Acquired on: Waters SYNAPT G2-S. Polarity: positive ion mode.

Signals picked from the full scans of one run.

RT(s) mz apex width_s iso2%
123 252.085 2.0e4 16 -
123 362.085 1.7e4 24 -
123 227.126 1.1e4 16 -
123 180.065 8.3e3 34 -
123 427.158 7.4e3 26 -
123 327.142 7.3e3 21 -
123 153.055 6.7e3 33 -
123 195.064 5.9e3 16 -
123 441.172 5.9e3 46 -
123 261.124 5.3e3 26 -
123 425.141 5.2e3 33 -
123 180.102 5.0e3 46 -
123 221.080 5.0e3 21 -
123 197.080 4.8e3 16 -
123 273.095 3.9e3 33 -
123 411.126 3.7e3 17 -
123 425.105 3.6e3 29 -
123 165.055 3.6e3 38 -
128 342.191 5.7e4 13 -
128 395.095 3.0e4 21 -
128 144.081 2.9e4 34 -
128 225.074 1.9e4 17 -
128 429.209 1.6e4 17 -
128 383.131 1.3e4 17 -
128 219.064 1.1e4 21 -
128 241.106 1.0e4 29 -
128 210.114 8.6e3 29 -
128 381.115 8.6e3 21 -
128 254.101 8.5e3 21 -
128 423.127 6.9e3 13 -
128 237.075 6.6e3 26 -
128 137.060 6.5e3 26 -
128 263.102 6.0e3 29 -
128 403.157 6.0e3 21 -
128 192.066 6.0e3 17 -
128 379.100 5.0e3 22 -
128 227.089 4.8e3 21 -
128 311.147 4.7e3 42 -
128 214.087 4.6e3 21 -
128 467.189 4.2e3 29 -
128 163.076 3.7e3 17 -
128 105.070 3.5e3 29 -
128 409.110 3.4e3 26 -
128 181.086 3.4e3 25 -
128 193.048 3.4e3 21 -
132 330.191 6.7e4 17 -
132 377.144 3.0e4 29 -
132 340.176 2.6e4 26 -
132 197.129 2.4e4 13 -
132 147.045 2.4e4 25 -
132 156.102 2.2e4 25 -
132 401.141 2.0e4 17 -
132 439.157 1.8e4 21 -
132 397.110 1.0e4 29 -
132 138.092 8.6e3 24 -
132 179.070 8.5e3 26 -
132 119.050 8.5e3 22 -
132 423.089 8.0e3 22 -
132 209.116 7.8e3 29 -
132 407.095 7.0e3 17 -
132 133.102 5.9e3 24 -
132 207.065 5.0e3 33 -
132 121.102 4.3e3 46 -
132 205.123 4.0e3 29 -
132 107.086 3.3e3 26 -
137 130.050 1.8e6 13 -
137 265.119 1.1e6 13 -
137 248.092 3.1e5 17 -
137 136.076 2.5e5 13 -
137 129.066 2.2e5 13 -
137 247.108 1.8e5 13 -
137 147.077 1.2e5 17 -
137 220.097 3.8e4 22 -
137 300.181 1.2e4 17 -
137 154.087 7.4e3 38 -
137 284.093 5.5e3 21 -
137 271.078 4.2e3 13 -
137 421.110 3.3e3 33 -
140 118.066 3.1e5 13 -
140 202.048 1.2e5 21 -
140 177.055 5.0e4 17 -
140 145.029 2.6e4 13 -
140 123.045 2.1e4 13 -
140 274.069 1.8e4 17 -
140 243.134 1.6e4 24 -
140 353.084 9.0e3 38 -
140 164.071 8.9e3 17 -
140 149.060 5.7e3 29 -
140 309.084 5.2e3 24 -
145 130.066 9.2e4 16 -
145 239.089 3.2e4 21 -
145 158.061 1.8e4 21 -
145 425.178 1.1e4 29 -
145 267.121 9.8e3 34 -
145 326.196 9.7e3 24 -
145 443.188 5.6e3 50 -
145 285.131 5.4e3 41 -
145 276.085 5.3e3 36 -
145 172.097 4.5e3 53 -
145 263.090 4.0e3 29 -
145 279.084 4.0e3 24 -
145 339.105 3.8e3 25 -
145 306.137 3.6e3 24 -
149 302.196 1.3e5 17 -
149 283.115 5.0e4 20 -
149 146.060 1.7e4 12 -
149 316.212 1.5e4 17 -
149 423.162 1.2e4 25 -
149 162.055 1.1e4 16 -
149 152.071 1.1e4 29 -
149 427.194 7.2e3 38 -
149 470.203 6.8e3 29 -
149 469.204 6.0e3 45 -
149 309.131 4.7e3 33 -
149 174.055 4.4e3 50 -
149 207.138 3.5e3 29 -
149 335.074 3.4e3 17 -
152 241.105 3.9e4 20 -
152 235.131 2.1e4 29 -
152 367.136 1.7e4 16 -
152 381.116 1.5e4 16 -
152 135.117 8.8e3 16 -
152 269.136 8.6e3 16 -
152 371.167 6.6e3 37 -
152 191.106 5.6e3 16 -
152 205.085 3.6e3 46 -
157 369.152 1.3e5 17 -
157 374.084 9.1e4 17 -
157 225.110 6.1e4 17 -
157 288.085 2.5e4 20 -
157 328.212 2.3e4 29 -
157 334.092 1.6e4 17 -
157 135.044 1.3e4 24 -
157 182.129 1.1e4 17 -
157 387.126 1.0e4 13 -
157 471.219 9.6e3 17 -
157 170.061 7.3e3 25 -
157 350.087 6.1e3 24 -
157 193.121 6.1e3 17 -
157 266.103 5.8e3 41 -
157 306.097 5.4e3 12 -
157 176.071 4.7e3 17 -
157 242.081 4.5e3 16 -
157 356.074 4.3e3 16 -
157 149.097 4.2e3 29 -
161 199.022 7.6e4 17 -
161 211.144 2.3e4 22 -
161 330.227 1.9e4 17 -
161 181.011 8.8e3 24 -
161 297.144 8.5e3 25 -
161 365.120 4.8e3 24 -
161 119.086 3.9e3 49 -
161 355.174 3.9e3 25 -
166 491.226 8.4e4 32 -
166 235.169 5.5e4 20 -
166 451.193 2.6e4 12 -
166 177.128 1.6e4 20 -
166 429.211 1.0e4 17 -
166 109.065 7.7e3 20 -
166 184.097 3.3e3 25 -
169 121.029 1.3e5 22 -
169 344.206 8.5e4 17 -
169 232.986 5.9e4 17 -
169 442.981 2.3e4 17 -
169 272.186 2.3e4 12 -
169 226.969 1.6e4 17 -
169 652.976 1.2e4 17 -
169 267.995 7.5e3 17 -
169 179.987 5.7e3 17 -
169 151.076 4.1e3 25 -
169 163.007 3.9e3 17 -
174 257.150 7.5e4 12 -
174 427.194 1.4e4 20 -
174 175.149 1.3e4 20 -
174 137.060 1.2e4 15 -
174 240.123 1.1e4 12 -
174 359.131 8.5e3 15 -
174 133.102 7.2e3 20 -
174 397.110 6.3e3 12 -
174 129.067 5.8e3 15 -
174 166.086 5.0e3 24 -
178 279.132 5.9e4 20 -
178 208.095 3.8e4 17 -
178 403.157 2.5e4 17 -
178 399.126 2.3e4 17 -
178 316.212 1.2e4 20 -
178 471.220 1.2e4 17 -
178 239.089 1.1e4 20 -
178 223.095 1.0e4 20 -
178 209.079 7.2e3 17 -
178 265.105 6.0e3 25 -
178 123.081 4.1e3 20 -
178 425.141 3.7e3 17 -
178 207.065 3.4e3 17 -
178 307.116 3.4e3 20 -
181 451.193 2.9e4 15 -
181 235.170 1.6e4 15 -
181 217.159 1.6e4 20 -
181 300.088 6.6e3 15 -
181 311.183 4.1e3 17 -
181 311.147 4.0e3 24 -
186 291.131 1.3e4 17 -
186 463.157 6.6e3 20 -
186 225.110 6.2e3 17 -
186 209.116 5.6e3 28 -
186 429.117 4.3e3 29 -
186 269.150 3.9e3 17 -
186 399.164 3.7e3 24 -
186 421.146 3.6e3 50 -
186 196.095 3.6e3 20 -
189 304.212 3.2e5 20 -
189 272.186 6.8e4 21 -
189 330.228 5.1e4 17 -
189 191.071 3.4e4 17 -
189 346.222 1.4e4 25 -
189 267.121 1.1e4 17 -
189 365.121 8.4e3 17 -
189 367.137 8.4e3 25 -
189 213.113 7.4e3 40 -
189 443.124 3.4e3 32 -
194 427.157 2.1e4 17 -
194 387.162 1.0e4 17 -
194 483.146 6.5e3 29 -
194 326.196 6.0e3 12 -
194 453.209 5.9e3 37 -
194 248.091 5.7e3 25 -
194 206.081 5.3e3 24 -
194 130.065 4.0e3 17 -
194 188.071 3.6e3 20 -
198 385.147 2.1e4 17 -
198 287.147 5.2e3 24 -
198 241.142 4.6e3 20 -
198 295.094 3.3e3 12 -
202 221.079 3.1e4 12 -
202 181.086 1.6e4 12 -
202 135.081 9.1e3 15 -
202 237.044 8.8e3 15 -
202 153.091 8.5e3 15 -
202 449.177 5.5e3 20 -
202 277.105 5.5e3 32 -
202 423.162 5.0e3 32 -
206 332.243 2.0e4 17 -
206 284.186 1.7e4 25 -
206 462.233 1.3e4 15 -
206 411.199 9.5e3 15 -
206 455.224 7.9e3 20 -
206 316.212 6.7e3 17 -
206 239.126 6.0e3 20 -
206 161.060 4.0e3 20 -
210 345.152 4.0e4 24 9
210 368.207 2.1e4 15 -
210 305.136 4.1e3 20 -
214 115.055 2.2e4 13 -
214 267.121 1.6e4 17 -
214 358.222 1.6e4 24 -
214 281.147 1.3e4 20 -
214 302.196 1.1e4 20 -
214 349.090 8.6e3 25 -
214 344.243 8.5e3 20 -
214 471.219 6.1e3 20 -
218 407.167 1.5e4 17 -
218 326.196 9.3e3 21 -
218 372.238 7.4e3 28 -
218 359.131 7.2e3 13 -
218 231.136 6.2e3 21 -
218 469.203 4.6e3 17 -
218 191.144 3.9e3 20 -
223 130.066 6.9e4 20 -
223 383.131 6.8e4 17 -
223 274.201 8.7e3 17 -
223 207.101 7.1e3 17 -
223 183.102 5.6e3 25 -
223 173.079 4.4e3 20 -
223 146.061 3.4e3 17 -
226 449.141 5.6e4 13 -
226 103.055 4.7e4 12 -
226 233.117 7.2e3 17 -
226 118.066 6.4e3 17 -
226 137.060 3.9e3 20 -
231 483.146 1.8e4 24 6
231 481.131 9.6e3 15 -
231 425.178 4.3e3 15 -
234 273.076 1.3e4 15 -
234 425.143 8.0e3 20 -
234 185.116 6.1e3 25 -
234 358.222 5.3e3 17 -
234 251.126 4.5e3 25 -
234 160.991 4.0e3 17 -
234 217.032 3.7e3 32 -
234 407.132 3.4e3 20 -
238 265.105 1.1e4 28 -
238 367.136 4.6e3 20 -
238 399.162 3.7e3 24 -
246 509.162 6.2e4 21 -
246 161.060 3.1e4 28 -
246 328.212 2.2e4 20 -
246 227.060 1.0e4 13 -
246 133.065 9.7e3 17 -
246 333.131 9.5e3 25 -
246 211.095 8.7e3 13 -
246 233.077 5.1e3 13 -
246 263.068 4.5e3 20 -
246 449.141 4.3e3 28 -
246 198.034 3.9e3 13 -
246 283.050 3.7e3 13 -
251 409.147 5.7e3 21 -
251 409.184 5.0e3 13 -
255 369.152 8.4e5 12 3
255 311.149 4.9e4 12 -
255 193.063 1.9e4 17 -
255 385.122 1.9e4 12 -
255 519.219 1.8e4 15 -
255 391.134 1.6e4 12 -
255 400.081 1.5e4 20 -
255 184.057 1.3e4 20 -
255 193.121 1.2e4 12 -
255 285.185 8.3e3 20 -
255 403.089 5.4e3 45 -
255 479.188 4.7e3 24 -
255 172.976 4.2e3 17 -
255 249.148 3.4e3 12 -
259 293.147 8.6e5 15 1
259 271.166 3.0e5 15 -
259 429.173 7.1e4 17 -
259 731.278 5.8e4 32 -
259 130.066 5.7e4 15 -
259 130.050 5.7e4 15 -
259 715.312 5.4e4 32 -
259 254.139 3.5e4 15 -
259 129.066 2.9e4 20 -
259 147.077 2.8e4 15 -
259 125.097 2.7e4 15 -
259 747.247 2.1e4 20 -
259 749.251 1.2e4 20 -
259 203.109 1.0e4 28 -
259 315.129 9.7e3 15 -
259 253.155 8.8e3 20 -
259 272.073 7.3e3 28 -
259 267.120 7.2e3 20 -
259 355.173 6.1e3 24 -
259 118.066 3.4e3 28 -
259 266.147 3.3e3 33 -
263 330.228 3.6e4 17 -
263 286.201 1.3e4 20 -
263 253.142 4.4e3 33 -
263 223.073 3.8e3 20 -
263 370.222 3.6e3 28 -
271 369.152 1.2e6 13 -
271 746.243 5.2e4 20 -
271 193.062 3.7e4 13 -
271 385.122 2.5e4 21 -
271 391.134 2.0e4 13 -
271 135.117 2.0e4 17 -
271 193.121 1.9e4 17 -
271 265.143 1.7e4 17 -
271 184.057 1.5e4 21 -
271 107.086 1.5e4 17 -
271 153.128 1.5e4 33 -
271 400.081 1.4e4 13 -
271 247.133 1.1e4 25 -
271 283.154 9.8e3 37 -
271 275.128 9.7e3 17 -
271 737.295 9.6e3 20 -
271 366.144 9.0e3 20 -
271 310.086 7.0e3 25 -
271 278.127 5.7e3 33 -
271 294.141 5.2e3 13 -
271 231.138 5.0e3 32 -
271 329.159 5.0e3 25 -
271 292.076 3.3e3 33 -
280 330.228 2.2e5 17 -
280 291.121 3.3e3 17 -
283 249.074 1.2e4 20 -
283 121.065 4.1e3 12 -
283 167.071 4.0e3 12 -
288 413.141 5.4e3 16 -
288 457.204 4.0e3 28 -
291 537.229 3.3e3 15 -
295 286.202 9.3e5 12 -
295 303.086 4.8e4 23 -
295 227.128 3.1e4 12 -
295 501.099 1.9e4 23 -
295 479.151 1.1e4 23 -
295 333.131 8.4e3 12 -
295 249.110 5.3e3 15 -
295 325.068 5.2e3 20 -
295 203.107 4.8e3 15 -
295 385.146 3.7e3 25 -
299 267.121 3.1e4 16 -
299 449.177 2.5e4 20 -
299 180.102 4.9e3 16 -
299 233.075 4.3e3 16 -
299 209.117 3.6e3 16 -
303 181.086 5.2e3 20 -
303 297.167 5.2e3 16 -
303 461.105 4.9e3 13 -
303 265.143 3.9e3 13 -
308 330.228 2.8e4 12 -
308 407.167 7.8e3 13 -
308 235.170 3.4e3 16 -
